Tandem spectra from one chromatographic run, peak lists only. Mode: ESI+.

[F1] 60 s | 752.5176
277.204 = 79
616.440 = 136
617.138 = 156
622.906 = 54
625.948 = 75
632.308 = 61
634.471 = 66
635.280 = 44
635.896 = 110
636.673 = 51
647.316 = 41
680.361 = 45
683.955 = 215
691.121 = 71
694.054 = 46
705.942 = 53
708.322 = 83
717.005 = 82
720.003 = 45
734.096 = 134
735.017 = 999
740.842 = 55

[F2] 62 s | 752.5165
276.912 = 54
299.069 = 42
352.845 = 42
616.191 = 127
617.177 = 64
632.123 = 35
633.253 = 41
636.177 = 47
653.199 = 33
683.819 = 71
684.337 = 48
691.234 = 53
694.252 = 32
705.988 = 176
708.179 = 35
709.850 = 52
716.537 = 40
717.081 = 63
720.088 = 34
729.591 = 37
734.489 = 397
735.095 = 999

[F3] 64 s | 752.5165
277.074 = 192
353.085 = 83
411.114 = 60
492.048 = 69
499.373 = 95
532.869 = 62
616.516 = 173
617.240 = 100
623.167 = 95
636.195 = 118
653.126 = 73
666.574 = 83
677.288 = 105
693.270 = 98
706.224 = 232
708.078 = 106
716.166 = 98
716.887 = 150
720.155 = 147
725.965 = 80
734.616 = 999
735.297 = 704

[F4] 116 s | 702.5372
227.010 = 64
285.076 = 74
356.787 = 40
371.061 = 70
409.041 = 41
503.327 = 97
519.808 = 39
520.950 = 58
528.094 = 69
608.045 = 103
620.446 = 69
621.887 = 67
623.153 = 154
633.557 = 39
638.868 = 52
640.899 = 110
656.107 = 210
659.061 = 46
666.001 = 72
682.045 = 40
684.257 = 267
685.212 = 999

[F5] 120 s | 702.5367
226.999 = 36
314.786 = 69
371.279 = 63
397.300 = 35
415.212 = 46
420.903 = 46
502.785 = 79
503.469 = 34
544.878 = 36
580.461 = 40
608.146 = 50
610.115 = 51
621.924 = 55
622.487 = 64
635.836 = 38
643.021 = 73
655.503 = 151
656.161 = 268
656.999 = 51
684.085 = 128
684.933 = 999
685.525 = 74

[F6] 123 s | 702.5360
221.204 = 60
227.246 = 150
309.026 = 72
396.794 = 69
502.912 = 185
511.031 = 55
519.298 = 53
554.866 = 71
604.073 = 83
608.908 = 116
621.249 = 61
622.271 = 409
623.251 = 100
624.035 = 74
653.042 = 71
656.064 = 157
665.415 = 72
669.900 = 85
673.923 = 95
678.865 = 56
684.108 = 229
685.052 = 999

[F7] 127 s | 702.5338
250.956 = 30
314.198 = 29
352.945 = 43
370.697 = 70
444.756 = 39
475.454 = 49
499.308 = 48
565.949 = 35
566.531 = 39
586.869 = 46
606.967 = 29
608.878 = 62
617.713 = 33
622.178 = 90
632.881 = 37
656.137 = 102
663.843 = 37
670.251 = 62
675.999 = 52
684.097 = 162
684.942 = 999
685.605 = 32

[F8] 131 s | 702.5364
311.165 = 50
314.669 = 92
340.862 = 48
428.884 = 82
477.965 = 51
503.191 = 191
544.831 = 55
546.366 = 48
573.028 = 60
584.909 = 93
622.182 = 357
623.248 = 174
623.978 = 67
638.776 = 51
641.284 = 89
643.208 = 77
656.085 = 479
656.919 = 51
660.029 = 65
665.947 = 93
684.104 = 132
685.051 = 999

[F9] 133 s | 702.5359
227.238 = 415
418.033 = 190
430.368 = 211
448.153 = 180
457.992 = 163
498.190 = 105
503.247 = 246
520.817 = 114
569.988 = 150
595.963 = 101
605.084 = 235
608.090 = 103
608.792 = 103
629.382 = 98
641.033 = 576
642.982 = 202
643.998 = 137
652.336 = 101
656.056 = 542
667.038 = 114
684.504 = 560
685.089 = 999

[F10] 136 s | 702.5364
227.277 = 140
312.716 = 51
402.839 = 75
446.987 = 66
503.040 = 46
513.794 = 56
528.385 = 69
554.102 = 102
564.943 = 70
572.367 = 58
581.375 = 56
608.030 = 108
622.162 = 161
623.304 = 55
634.028 = 48
653.950 = 56
655.872 = 228
656.586 = 102
665.977 = 117
667.096 = 155
684.407 = 229
685.102 = 999

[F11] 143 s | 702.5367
227.122 = 74
260.285 = 34
264.818 = 66
444.870 = 46
459.244 = 55
503.157 = 106
504.083 = 92
505.971 = 44
520.691 = 33
527.119 = 51
574.326 = 79
584.756 = 56
602.723 = 50
607.050 = 34
611.284 = 35
639.294 = 50
655.979 = 294
683.167 = 48
684.259 = 353
685.248 = 999
691.876 = 43
693.307 = 56

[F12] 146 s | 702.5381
227.193 = 196
265.109 = 129
371.131 = 104
425.168 = 128
486.281 = 150
503.070 = 384
527.658 = 112
578.867 = 106
581.171 = 193
582.948 = 85
611.886 = 96
622.016 = 376
631.041 = 121
640.883 = 211
642.963 = 105
655.950 = 292
657.802 = 85
666.022 = 281
667.289 = 105
684.176 = 236
684.796 = 999
685.356 = 762

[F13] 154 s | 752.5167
442.037 = 40
452.952 = 37
466.288 = 56
555.031 = 78
563.128 = 53
596.805 = 49
618.074 = 97
622.953 = 133
628.051 = 42
631.053 = 50
632.540 = 51
639.262 = 81
640.467 = 112
686.332 = 93
688.809 = 104
690.849 = 37
705.889 = 160
715.899 = 44
734.226 = 112
735.042 = 999
735.802 = 126
743.700 = 54

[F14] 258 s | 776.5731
220.967 = 46
238.880 = 46
397.034 = 73
480.466 = 42
494.953 = 41
546.040 = 48
562.116 = 56
583.199 = 82
594.592 = 103
617.468 = 51
673.180 = 62
677.043 = 64
684.095 = 84
694.469 = 45
711.860 = 54
713.531 = 60
717.577 = 39
726.679 = 109
730.084 = 245
744.444 = 53
754.940 = 129
759.162 = 999

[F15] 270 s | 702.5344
429.152 = 115
444.782 = 145
490.942 = 89
503.231 = 123
544.569 = 193
549.029 = 94
552.986 = 61
584.117 = 230
587.755 = 73
608.578 = 67
637.703 = 68
638.832 = 94
640.909 = 104
652.203 = 129
655.999 = 252
663.623 = 79
664.381 = 64
672.837 = 87
682.127 = 78
683.941 = 115
684.580 = 153
685.215 = 999

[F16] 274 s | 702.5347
252.209 = 74
314.911 = 78
362.119 = 62
444.697 = 63
459.291 = 124
503.128 = 242
536.207 = 68
555.958 = 101
582.370 = 96
591.759 = 127
599.284 = 81
611.775 = 85
638.850 = 174
643.021 = 96
656.077 = 204
663.962 = 67
666.081 = 168
676.208 = 67
682.630 = 67
684.019 = 293
684.675 = 492
685.227 = 999

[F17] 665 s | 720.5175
338.167 = 48
398.706 = 115
506.550 = 87
546.250 = 63
562.287 = 180
566.083 = 66
568.198 = 97
575.631 = 124
598.948 = 114
600.008 = 165
614.955 = 66
624.750 = 52
652.194 = 123
673.808 = 399
677.833 = 53
678.997 = 199
681.887 = 204
683.906 = 245
688.385 = 154
700.797 = 103
702.315 = 999
705.284 = 84

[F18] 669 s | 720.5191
435.028 = 107
451.200 = 145
517.192 = 150
529.203 = 111
535.329 = 144
546.132 = 122
552.368 = 118
568.798 = 95
579.303 = 101
597.699 = 131
598.972 = 859
603.245 = 205
605.499 = 169
634.960 = 102
673.961 = 386
676.849 = 213
677.965 = 128
684.072 = 378
688.084 = 152
695.056 = 115
701.026 = 176
702.605 = 999

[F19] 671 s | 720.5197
465.948 = 104
481.788 = 80
545.361 = 104
562.333 = 106
564.991 = 109
588.542 = 112
593.201 = 67
599.061 = 475
602.472 = 87
603.272 = 143
609.988 = 149
646.880 = 85
652.497 = 119
656.052 = 102
661.135 = 163
675.872 = 149
677.853 = 162
688.383 = 78
691.859 = 77
702.134 = 999
702.938 = 262
704.130 = 162

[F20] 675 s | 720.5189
374.130 = 171
432.226 = 187
447.273 = 194
469.214 = 260
524.156 = 386
584.371 = 233
598.209 = 229
599.122 = 772
601.955 = 149
607.086 = 363
612.280 = 205
615.949 = 181
624.874 = 215
642.617 = 164
661.365 = 142
673.629 = 122
675.955 = 140
677.885 = 358
684.275 = 287
701.276 = 343
702.241 = 999
702.802 = 170

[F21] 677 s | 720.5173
333.864 = 79
367.250 = 39
424.961 = 75
532.288 = 73
562.193 = 327
563.040 = 55
568.083 = 190
574.281 = 96
584.285 = 91
598.462 = 80
599.077 = 649
600.018 = 413
607.035 = 68
621.127 = 85
638.806 = 91
656.363 = 107
662.417 = 45
673.887 = 450
677.791 = 140
678.697 = 74
691.083 = 41
702.185 = 999

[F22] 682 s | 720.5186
324.693 = 65
443.175 = 114
454.880 = 79
494.208 = 94
568.341 = 154
574.452 = 52
584.120 = 70
596.528 = 52
598.837 = 483
602.031 = 89
627.830 = 101
648.660 = 109
652.578 = 91
663.036 = 58
674.018 = 94
683.619 = 130
686.246 = 112
690.624 = 115
693.623 = 77
701.796 = 50
702.357 = 999
709.945 = 55

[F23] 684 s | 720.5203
348.966 = 94
377.204 = 83
405.957 = 75
413.203 = 97
447.049 = 94
465.207 = 113
493.917 = 225
523.962 = 90
538.039 = 65
563.143 = 406
574.619 = 133
585.279 = 157
590.445 = 121
599.023 = 563
639.116 = 227
657.469 = 94
661.950 = 150
673.859 = 253
678.012 = 264
684.833 = 64
702.257 = 999
703.783 = 103

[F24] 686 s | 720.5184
313.295 = 116
379.458 = 100
525.374 = 105
538.808 = 115
546.197 = 99
574.256 = 205
598.871 = 652
603.527 = 110
651.527 = 133
659.178 = 262
663.028 = 160
668.785 = 105
673.100 = 183
674.040 = 200
674.790 = 205
675.715 = 87
684.426 = 149
691.448 = 158
693.774 = 152
702.121 = 999
702.703 = 156
703.283 = 130

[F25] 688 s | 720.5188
494.369 = 368
506.167 = 76
524.833 = 78
546.110 = 95
567.119 = 118
567.709 = 118
569.120 = 125
584.174 = 246
592.217 = 146
598.809 = 966
599.833 = 69
622.668 = 240
628.464 = 136
651.915 = 205
656.917 = 79
673.928 = 824
675.365 = 126
688.403 = 215
701.961 = 999
702.563 = 331
703.324 = 202
703.954 = 118

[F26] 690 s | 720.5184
383.294 = 78
404.941 = 255
476.459 = 197
523.375 = 65
525.284 = 185
546.043 = 160
568.354 = 176
592.288 = 224
598.510 = 160
599.193 = 154
610.151 = 68
623.543 = 77
657.165 = 170
660.152 = 154
661.361 = 99
673.963 = 722
675.118 = 91
678.083 = 220
678.922 = 65
688.419 = 185
702.352 = 999
704.040 = 74

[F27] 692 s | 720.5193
309.282 = 90
376.045 = 106
476.241 = 646
494.216 = 349
504.289 = 117
525.209 = 104
554.203 = 95
561.803 = 103
563.790 = 99
598.934 = 489
605.871 = 99
623.113 = 112
637.031 = 184
652.093 = 190
656.925 = 249
661.631 = 99
675.089 = 111
684.212 = 227
685.214 = 145
687.899 = 170
701.910 = 460
702.433 = 999

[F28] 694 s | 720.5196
253.232 = 184
469.790 = 56
525.207 = 100
546.282 = 84
575.277 = 84
588.707 = 106
598.716 = 821
599.873 = 125
610.037 = 83
623.499 = 112
634.953 = 63
651.708 = 55
657.697 = 71
662.951 = 102
674.007 = 276
678.192 = 87
681.872 = 79
683.654 = 317
691.613 = 111
702.307 = 999
703.247 = 118
704.204 = 61

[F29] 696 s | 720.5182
475.978 = 234
494.168 = 410
552.886 = 72
562.681 = 112
585.775 = 70
598.817 = 239
599.998 = 94
604.024 = 74
609.468 = 59
638.362 = 99
642.477 = 74
656.525 = 282
658.119 = 91
660.502 = 97
671.233 = 191
673.924 = 110
683.671 = 150
686.289 = 104
688.545 = 72
689.574 = 98
702.178 = 999
702.862 = 59

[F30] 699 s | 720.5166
279.136 = 97
411.283 = 79
476.292 = 81
476.864 = 99
494.145 = 430
546.594 = 101
562.126 = 183
568.281 = 207
584.146 = 321
584.914 = 163
598.137 = 98
598.922 = 346
620.880 = 216
638.208 = 85
661.070 = 153
673.623 = 100
674.160 = 174
682.711 = 83
684.123 = 147
696.877 = 83
702.073 = 999
702.735 = 266

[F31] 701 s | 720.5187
359.114 = 83
453.861 = 91
476.039 = 166
485.217 = 74
546.148 = 113
562.027 = 71
579.904 = 78
581.125 = 58
584.057 = 116
585.489 = 66
592.222 = 64
598.723 = 224
599.252 = 175
600.119 = 77
638.610 = 73
659.204 = 100
673.996 = 134
677.137 = 71
679.259 = 100
702.228 = 999
702.963 = 158
703.783 = 56

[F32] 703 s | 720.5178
251.016 = 327
475.760 = 554
476.333 = 740
493.739 = 243
494.279 = 999
517.031 = 199
522.049 = 201
548.198 = 189
567.331 = 292
568.268 = 536
572.211 = 231
589.124 = 318
598.197 = 276
599.035 = 659
607.861 = 205
638.301 = 177
673.980 = 470
677.969 = 187
683.667 = 514
701.873 = 807
702.380 = 480
702.956 = 584

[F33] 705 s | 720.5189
271.165 = 187
301.052 = 125
335.303 = 83
424.122 = 67
476.248 = 189
494.068 = 387
553.163 = 146
576.959 = 67
578.534 = 160
589.979 = 79
598.962 = 234
621.452 = 80
638.302 = 107
651.798 = 95
660.131 = 80
663.037 = 256
674.829 = 208
677.213 = 112
683.848 = 330
702.058 = 999
702.679 = 588
703.335 = 183

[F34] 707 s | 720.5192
444.787 = 113
494.379 = 72
548.556 = 105
562.981 = 325
584.052 = 176
584.918 = 316
599.020 = 999
605.816 = 157
636.049 = 79
642.044 = 133
660.534 = 77
670.800 = 117
673.586 = 298
674.372 = 132
674.876 = 356
677.714 = 347
678.948 = 159
681.122 = 70
683.808 = 247
698.700 = 96
701.510 = 71
702.194 = 783

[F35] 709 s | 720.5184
458.203 = 55
476.060 = 319
493.837 = 167
504.255 = 105
524.372 = 51
561.913 = 184
576.211 = 88
585.956 = 87
598.761 = 584
620.716 = 52
621.876 = 74
632.030 = 70
635.614 = 56
636.222 = 175
657.464 = 97
684.799 = 190
688.129 = 58
700.283 = 61
700.984 = 149
701.630 = 83
702.353 = 999
703.056 = 63

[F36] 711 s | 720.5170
381.167 = 39
476.291 = 181
493.892 = 425
494.500 = 43
504.083 = 41
508.079 = 132
526.930 = 178
541.042 = 68
542.000 = 38
546.667 = 50
583.748 = 159
599.036 = 360
603.199 = 64
638.853 = 55
657.036 = 59
673.891 = 189
674.500 = 43
677.876 = 133
690.379 = 74
702.144 = 999
702.816 = 196
703.583 = 41

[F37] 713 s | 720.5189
316.111 = 99
353.055 = 88
467.952 = 100
473.163 = 140
476.189 = 317
494.209 = 116
562.167 = 87
563.209 = 173
583.919 = 173
598.972 = 199
612.619 = 72
623.132 = 74
636.034 = 88
637.386 = 74
651.612 = 78
657.191 = 103
673.786 = 128
677.949 = 111
701.737 = 240
702.420 = 999
708.340 = 165
711.219 = 62

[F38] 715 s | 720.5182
465.864 = 66
476.194 = 703
494.118 = 390
543.741 = 126
546.201 = 110
548.257 = 135
598.803 = 692
599.787 = 84
602.712 = 71
621.280 = 76
629.785 = 78
635.909 = 161
637.621 = 66
656.412 = 95
659.960 = 77
661.044 = 67
673.696 = 74
678.351 = 136
683.895 = 447
689.299 = 81
701.832 = 339
702.436 = 999

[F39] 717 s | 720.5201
369.133 = 44
428.667 = 31
431.036 = 55
475.977 = 171
476.563 = 141
494.173 = 371
549.289 = 41
562.285 = 65
598.822 = 305
599.441 = 63
609.583 = 35
621.880 = 77
650.785 = 79
652.105 = 77
656.917 = 28
674.005 = 139
678.825 = 75
685.217 = 72
701.580 = 226
702.169 = 999
703.195 = 51
704.021 = 67

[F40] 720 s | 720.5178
452.458 = 58
468.192 = 78
476.200 = 395
494.003 = 113
525.196 = 113
562.202 = 38
587.879 = 57
589.259 = 86
598.969 = 266
599.828 = 89
620.125 = 78
635.762 = 38
653.876 = 39
657.093 = 127
673.831 = 98
674.531 = 74
681.615 = 46
699.868 = 70
701.452 = 44
702.245 = 999
703.009 = 80
711.058 = 125

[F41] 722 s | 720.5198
448.210 = 88
473.533 = 53
476.281 = 139
494.164 = 364
523.963 = 72
548.370 = 65
579.256 = 88
599.036 = 66
607.038 = 70
638.193 = 55
642.945 = 102
652.150 = 107
659.975 = 53
673.738 = 354
678.155 = 83
685.122 = 79
688.245 = 104
698.006 = 104
701.706 = 65
702.375 = 999
703.818 = 152
707.633 = 70

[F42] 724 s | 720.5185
409.214 = 93
447.871 = 108
458.870 = 73
466.247 = 121
476.215 = 700
494.118 = 532
547.961 = 63
561.863 = 80
572.470 = 73
575.534 = 115
585.840 = 148
598.901 = 383
601.115 = 98
603.618 = 98
640.751 = 127
655.226 = 79
660.518 = 62
671.616 = 76
673.834 = 155
676.680 = 297
683.539 = 84
702.222 = 999

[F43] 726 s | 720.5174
451.947 = 74
457.028 = 58
476.239 = 673
494.108 = 204
527.782 = 87
532.553 = 51
562.116 = 47
587.969 = 49
590.211 = 54
599.133 = 564
603.095 = 104
620.948 = 52
628.782 = 57
632.123 = 52
642.315 = 126
673.985 = 382
678.966 = 56
688.200 = 236
689.532 = 87
698.872 = 67
702.269 = 999
710.626 = 55

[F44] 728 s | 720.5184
409.207 = 53
431.452 = 49
472.220 = 63
476.174 = 207
494.233 = 264
524.421 = 73
563.118 = 53
579.286 = 64
584.167 = 315
598.524 = 71
599.090 = 415
610.262 = 50
616.697 = 55
631.955 = 65
640.863 = 56
673.841 = 117
684.230 = 107
692.862 = 63
699.299 = 75
702.202 = 999
702.778 = 91
703.374 = 68

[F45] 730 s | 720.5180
360.365 = 189
382.993 = 522
424.052 = 143
433.136 = 197
438.441 = 189
467.054 = 158
469.121 = 169
476.341 = 747
509.287 = 218
561.634 = 385
584.220 = 188
584.999 = 256
598.040 = 195
598.980 = 870
600.113 = 652
603.180 = 180
674.054 = 485
675.315 = 403
677.970 = 182
688.704 = 197
702.243 = 999
703.323 = 619

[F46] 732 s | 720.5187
230.788 = 66
379.781 = 89
382.890 = 138
475.578 = 114
476.259 = 183
494.200 = 286
525.316 = 100
525.960 = 74
537.624 = 98
563.083 = 112
597.737 = 99
598.830 = 341
622.291 = 68
656.243 = 181
658.384 = 63
659.955 = 63
674.370 = 86
684.909 = 111
698.115 = 77
699.645 = 110
702.315 = 999
703.593 = 117

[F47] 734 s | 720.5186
407.786 = 85
466.126 = 67
476.165 = 156
494.065 = 473
524.126 = 73
572.537 = 95
574.974 = 138
584.088 = 82
598.862 = 509
622.297 = 49
630.300 = 53
635.202 = 46
657.724 = 114
669.278 = 63
670.365 = 59
673.736 = 119
679.285 = 55
683.901 = 166
684.795 = 68
696.753 = 98
701.923 = 88
702.431 = 999

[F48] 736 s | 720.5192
382.912 = 144
476.360 = 151
494.062 = 381
524.942 = 65
554.634 = 78
562.278 = 113
584.120 = 255
598.872 = 382
626.157 = 112
635.861 = 71
640.088 = 65
642.379 = 66
656.661 = 81
660.171 = 115
667.918 = 107
673.894 = 176
678.870 = 100
684.320 = 92
689.860 = 69
702.209 = 999
703.097 = 274
703.883 = 74

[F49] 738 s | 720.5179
383.251 = 93
476.251 = 163
494.225 = 240
563.103 = 63
568.082 = 83
579.345 = 171
584.372 = 56
589.997 = 76
594.046 = 70
598.762 = 311
599.364 = 53
623.284 = 67
635.767 = 75
640.389 = 68
642.350 = 246
656.695 = 137
673.671 = 136
674.448 = 66
675.506 = 84
677.745 = 205
702.211 = 999
706.224 = 62

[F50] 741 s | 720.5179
238.119 = 77
436.950 = 210
450.124 = 79
459.804 = 83
468.278 = 109
476.453 = 134
494.157 = 113
546.188 = 97
548.162 = 183
598.940 = 547
621.796 = 78
638.245 = 100
658.051 = 73
662.146 = 240
674.206 = 77
678.092 = 205
683.942 = 318
692.798 = 80
702.203 = 999
702.925 = 72
703.787 = 118
712.007 = 146

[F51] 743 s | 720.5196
369.047 = 70
386.972 = 61
433.287 = 57
451.056 = 52
466.303 = 65
472.122 = 45
476.299 = 506
478.299 = 61
494.274 = 130
514.961 = 81
524.215 = 49
529.115 = 53
562.025 = 143
584.118 = 88
598.906 = 412
607.707 = 51
642.257 = 105
661.035 = 58
674.125 = 143
684.958 = 109
702.094 = 999
702.746 = 133

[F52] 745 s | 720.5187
415.445 = 44
454.209 = 41
476.237 = 150
493.302 = 57
494.548 = 40
505.354 = 52
525.206 = 80
546.096 = 105
563.080 = 68
595.299 = 53
598.916 = 193
621.615 = 49
646.883 = 110
670.663 = 48
673.959 = 61
675.135 = 42
692.367 = 83
699.026 = 46
699.913 = 68
701.716 = 38
702.243 = 999
702.991 = 217

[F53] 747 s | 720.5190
311.031 = 93
338.089 = 108
476.234 = 106
476.960 = 78
494.156 = 239
567.617 = 156
591.534 = 49
599.023 = 701
600.246 = 73
607.063 = 86
610.391 = 51
620.042 = 70
642.791 = 56
661.627 = 50
662.277 = 49
673.705 = 120
674.343 = 79
684.261 = 155
688.597 = 123
701.564 = 73
702.243 = 999
702.910 = 130

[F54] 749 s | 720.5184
448.039 = 52
476.203 = 320
494.111 = 203
504.413 = 46
544.908 = 72
563.274 = 69
598.873 = 85
609.532 = 63
614.380 = 43
642.540 = 123
652.049 = 41
669.534 = 65
670.887 = 54
673.588 = 104
674.314 = 166
675.944 = 97
677.949 = 49
682.120 = 47
684.066 = 179
702.171 = 999
702.901 = 116
703.882 = 63

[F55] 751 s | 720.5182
339.200 = 106
394.218 = 95
476.175 = 226
494.215 = 393
520.832 = 163
534.582 = 171
563.188 = 234
566.136 = 130
568.139 = 214
573.721 = 96
598.950 = 890
602.549 = 99
621.300 = 140
637.868 = 109
662.878 = 97
667.825 = 162
673.957 = 197
676.800 = 357
683.966 = 129
701.757 = 588
702.298 = 999
702.828 = 413

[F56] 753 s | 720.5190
205.041 = 77
215.029 = 78
357.195 = 120
382.778 = 92
476.160 = 234
493.728 = 266
494.301 = 328
525.090 = 114
562.238 = 290
584.123 = 110
584.741 = 173
593.222 = 77
598.813 = 440
599.325 = 284
606.366 = 67
622.192 = 81
635.132 = 84
642.389 = 220
674.896 = 100
683.722 = 237
701.900 = 999
702.452 = 838

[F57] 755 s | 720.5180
335.796 = 83
403.798 = 134
449.875 = 103
476.345 = 477
494.163 = 140
496.043 = 79
521.200 = 113
525.190 = 310
568.200 = 86
593.528 = 89
598.843 = 370
628.443 = 85
631.379 = 79
653.026 = 85
660.302 = 89
675.378 = 118
678.131 = 112
683.880 = 296
685.261 = 209
688.120 = 187
702.131 = 999
702.920 = 412

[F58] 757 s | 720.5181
381.963 = 45
476.140 = 133
494.194 = 102
583.968 = 51
598.730 = 205
599.247 = 57
600.286 = 42
600.802 = 57
606.031 = 45
611.134 = 50
621.667 = 59
642.080 = 74
674.012 = 106
675.171 = 45
676.533 = 65
678.297 = 70
684.111 = 56
687.134 = 47
688.471 = 117
695.392 = 138
702.245 = 999
703.121 = 103

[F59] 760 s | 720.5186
260.790 = 63
399.209 = 63
457.790 = 48
466.280 = 82
476.097 = 308
494.304 = 177
515.198 = 51
559.446 = 66
568.185 = 85
598.951 = 444
600.003 = 62
603.165 = 87
632.200 = 87
647.861 = 77
673.403 = 111
674.140 = 72
678.287 = 48
681.198 = 66
691.199 = 50
700.106 = 112
702.212 = 999
711.685 = 170

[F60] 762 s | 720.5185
293.214 = 63
308.217 = 66
331.043 = 68
476.225 = 151
493.914 = 115
506.462 = 57
520.790 = 60
563.285 = 77
579.511 = 54
583.940 = 134
598.851 = 464
662.208 = 50
671.832 = 79
673.930 = 170
683.756 = 52
690.459 = 66
691.300 = 75
701.736 = 123
702.328 = 999
702.987 = 201
703.828 = 124
710.971 = 71

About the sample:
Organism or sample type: Homo sapiens
Preparation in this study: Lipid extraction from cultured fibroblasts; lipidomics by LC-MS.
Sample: treatment: mock infection; genotype: PEX11 knockdown; material: fibroblast cells
Dataset: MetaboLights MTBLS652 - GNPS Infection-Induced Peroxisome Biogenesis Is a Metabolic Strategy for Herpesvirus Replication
